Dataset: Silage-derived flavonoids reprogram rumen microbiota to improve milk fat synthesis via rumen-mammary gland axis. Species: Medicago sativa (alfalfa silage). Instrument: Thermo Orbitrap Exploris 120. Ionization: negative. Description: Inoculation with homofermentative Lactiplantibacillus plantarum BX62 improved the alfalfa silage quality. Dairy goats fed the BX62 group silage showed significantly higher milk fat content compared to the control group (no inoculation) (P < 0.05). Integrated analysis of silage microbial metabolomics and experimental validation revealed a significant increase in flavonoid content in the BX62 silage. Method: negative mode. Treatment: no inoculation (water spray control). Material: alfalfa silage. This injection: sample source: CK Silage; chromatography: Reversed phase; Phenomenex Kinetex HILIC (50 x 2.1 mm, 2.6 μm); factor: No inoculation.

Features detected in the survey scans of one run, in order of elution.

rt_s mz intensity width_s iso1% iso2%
38 351.1306 2.1e6 3 - -
38 320.1340 2.0e6 3 - -
38 197.0447 1.9e6 3 - -
38 187.0605 1.6e6 4 - -
38 273.1081 1.4e6 6 - -
38 349.0927 1.4e6 3 - -
38 244.0817 1.3e6 6 - -
38 443.1029 1.2e6 3 - -
38 251.1031 1.1e6 2 - -
38 437.2140 1.1e6 2 - -
38 337.1131 1.0e6 2 - -
38 280.1181 1.0e6 3 - -
38 257.1134 9.5e5 3 - -
38 310.1761 7.5e6 2 16 -
38 156.0660 5.5e6 3 - -
38 277.0819 4.5e6 5 - -
38 356.1448 3.5e6 3 - -
38 519.1815 2.0e6 3 - -
38 235.1079 1.4e6 4 - -
38 353.0860 1.3e6 3 - -
38 319.1497 1.0e6 5 - -
38 373.1715 9.9e5 2 - -
38 143.0344 9.7e5 15 - -
38 206.0850 5.2e6 4 11 -
38 235.0715 4.4e6 3 - -
38 296.1129 3.7e6 4 19 -
39 727.1918 4.2e6 4 33 10
39 346.1605 1.4e6 4 - -
39 230.0448 1.3e6 3 - -
39 117.0145 1.2e6 2 - -
39 265.1185 1.1e6 5 - -
39 266.1024 9.1e5 4 - -
39 143.0708 7.6e6 3 7 -
39 395.0275 5.6e6 5 14 -
39 354.1180 2.0e6 4 - -
39 238.0348 1.3e6 4 - -
39 276.0839 9.4e5 10 - -
40 198.0764 2.2e6 3 - -
40 436.1741 1.5e6 4 19 -
40 197.0101 1.3e6 6 - -
40 189.0397 1.2e6 4 - -
40 158.0816 5.8e6 4 9 -
40 277.1184 4.0e6 4 - -
40 176.0380 2.9e6 3 - -
40 190.0539 1.1e6 3 - -
40 214.1076 9.6e5 4 - -
40 183.1132 1.6e6 3 - -
40 409.1341 9.7e5 4 - -
41 340.1024 4.4e6 4 - -
41 259.1179 1.0e6 15 - -
41 353.0977 3.8e6 4 18 -
41 313.0557 1.2e6 32 - -
42 278.1057 4.1e6 6 - -
42 96.9692 2.3e6 88 - -
42 285.0607 1.8e6 4 14 -
42 322.0954 1.4e6 5 - -
42 221.1022 2.3e6 3 - -
42 343.0690 2.2e6 3 - -
42 190.0022 9.2e5 8 - -
42 341.0864 1.5e6 12 - -
42 330.1658 1.1e6 6 - -
42 151.0606 9.4e5 135 - -
43 302.1346 3.3e6 7 11 -
43 259.0745 9.5e5 3 - -
43 386.9988 1.6e6 6 16 -
43 237.0795 1.5e6 6 - -
43 323.1336 1.3e6 4 - -
44 175.0969 1.7e6 5 - -
44 220.0970 1.2e6 4 - -
44 149.0273 2.4e6 6 - -
45 291.0977 5.4e6 4 17 -
45 385.0762 1.0e6 8 - -
46 287.0662 2.5e6 4 15 -
46 279.0837 1.6e6 5 - -
46 220.0644 1.4e6 4 - -
46 138.0191 1.1e6 37 - -
46 324.1917 6.4e6 22 17 -
46 261.0065 1.3e6 4 - -
46 379.0328 1.2e6 4 - -
47 351.1290 1.2e6 4 - -
47 275.1238 1.0e6 6 - -
48 188.0921 7.5e6 4 8 -
48 305.1595 1.2e6 25 - -
48 184.0608 3.2e6 10 10 -
48 222.0763 3.1e6 7 - -
48 253.0345 1.8e6 40 - -
48 243.1705 1.7e6 10 - -
48 169.9911 9.8e5 4 - -
49 229.0707 1.3e6 6 - -
50 353.0862 1.9e6 9 18 -
50 195.0655 1.7e6 13 - -
50 379.1121 1.0e6 6 20 -
51 230.0484 1.8e6 4 12 -
51 307.0560 1.2e6 9 - -
51 252.0868 1.1e6 10 - -
51 248.0589 3.0e6 4 11 -
51 107.0134 9.8e5 8 - -
51 125.0239 9.1e5 33 - -
51 355.0657 3.1e6 13 17 -
51 374.1704 1.8e6 10 24 -
52 152.0109 4.8e6 12 5 -
52 109.0291 1.6e6 8 - -
52 151.0031 1.3e6 25 - -
52 238.0688 1.2e6 6 - -
53 397.1600 1.8e6 14 - -
53 181.0135 1.0e6 26 - -
54 261.0870 7.7e6 7 13 -
54 217.1073 1.7e6 37 14 -
54 303.1186 1.6e6 7 - -
54 727.1917 1.4e6 8 27 -
54 259.1289 6.4e6 7 12 -
54 203.0719 1.4e6 13 - -
55 280.0815 1.5e6 6 - -
56 228.1425 4.3e6 26 9 -
56 431.2285 1.2e6 10 - -
57 453.2104 2.2e6 12 24 -
57 89.0206 1.6e6 9 - -
58 357.0845 2.8e6 14 17 -
58 445.1267 2.5e6 12 - -
59 204.0793 1.6e6 13 - -
59 114.0556 7.7e6 44 - -
59 263.0373 9.3e5 13 - -
59 169.0135 3.8e6 10 9 -
59 239.0586 1.5e6 12 16 31
59 323.0305 1.4e6 13 - -
60 261.0402 2.8e6 13 - -
60 655.2241 1.4e6 10 40 -
60 668.1787 1.0e6 8 48 -
60 521.1246 2.5e6 12 - -
61 117.0552 3.1e6 4 - -
62 103.0397 2.2e6 44 - -
63 315.0951 2.8e6 17 - -
63 255.0535 2.3e6 6 - -
63 291.0976 1.3e6 12 - -
63 220.0642 5.4e6 7 - -
63 285.0846 2.0e6 20 17 11
63 317.1342 1.5e6 9 15 -
64 198.0320 2.7e6 13 11 -
65 293.1132 4.9e6 7 14 4
66 89.0206 1.2e6 11 - -
68 307.1024 2.8e6 9 12 -
68 388.1712 1.1e6 11 - -
68 333.1183 1.0e6 19 - -
70 291.0612 2.2e6 22 13 -
70 145.0500 1.4e6 24 - -
71 252.0868 3.8e6 10 - -
72 265.0320 1.2e6 13 - -
73 211.0604 2.4e6 19 12 -
73 349.0526 9.6e5 8 - -
77 89.0203 1.1e6 4 - -
78 161.0813 1.4e6 22 - -
79 131.0708 3.2e6 25 8 -
80 201.0373 2.4e6 63 - -
82 202.9771 9.5e5 75 - -
83 183.0292 1.6e6 33 - -
90 141.0163 4.6e6 31 - -
90 171.0268 1.6e6 73 - -
93 151.0395 1.3e6 22 - -
93 263.1392 1.5e6 35 - -
98 369.0814 2.1e6 31 19 3
102 174.0013 1.4e6 71 - -
105 141.0163 4.5e6 3 - -
105 417.1027 1.7e6 28 - -
107 141.0164 4.9e6 6 - -
107 109.0291 3.7e6 9 6 -
111 129.0553 7.6e6 29 7 -
114 141.0163 4.6e6 5 - -
119 141.0163 4.7e6 3 - -
122 141.0163 4.7e6 6 - -
125 87.0449 4.9e6 12 4 -
125 146.9654 1.3e6 65 - -
129 179.0135 1.1e6 27 - -
129 232.9745 9.5e5 70 - -
131 235.9727 9.8e5 67 - -
135 302.1034 1.7e6 16 - -
135 150.0555 1.0e6 27 - -
136 123.0447 1.4e6 8 9 -
138 302.1500 2.4e6 8 17 -
139 138.0555 2.9e6 7 7 -
140 324.1917 2.7e6 13 19 -
140 245.0923 2.6e6 7 - -
140 362.1444 1.3e6 7 16 -
140 175.0969 9.5e5 17 - -
140 298.1397 9.1e5 6 - -
141 695.2550 3.1e6 3 40 10
141 355.0658 1.6e6 13 20 -
141 227.0528 2.1e6 6 - -
141 257.0634 1.0e6 5 - -
142 258.0373 1.4e6 9 - -
142 313.0896 9.9e5 4 - -
143 351.1180 4.7e6 9 17 -
143 406.1639 3.2e6 6 17 -
143 137.0602 2.9e6 6 8 -
143 203.0553 1.2e6 9 - -
143 241.0862 1.0e6 5 - -
143 391.1496 3.2e6 4 25 -
143 272.1129 1.2e6 6 - -
143 291.1372 1.1e6 6 18 -
144 369.0813 6.7e6 8 18 -
144 439.1594 5.0e6 5 21 -
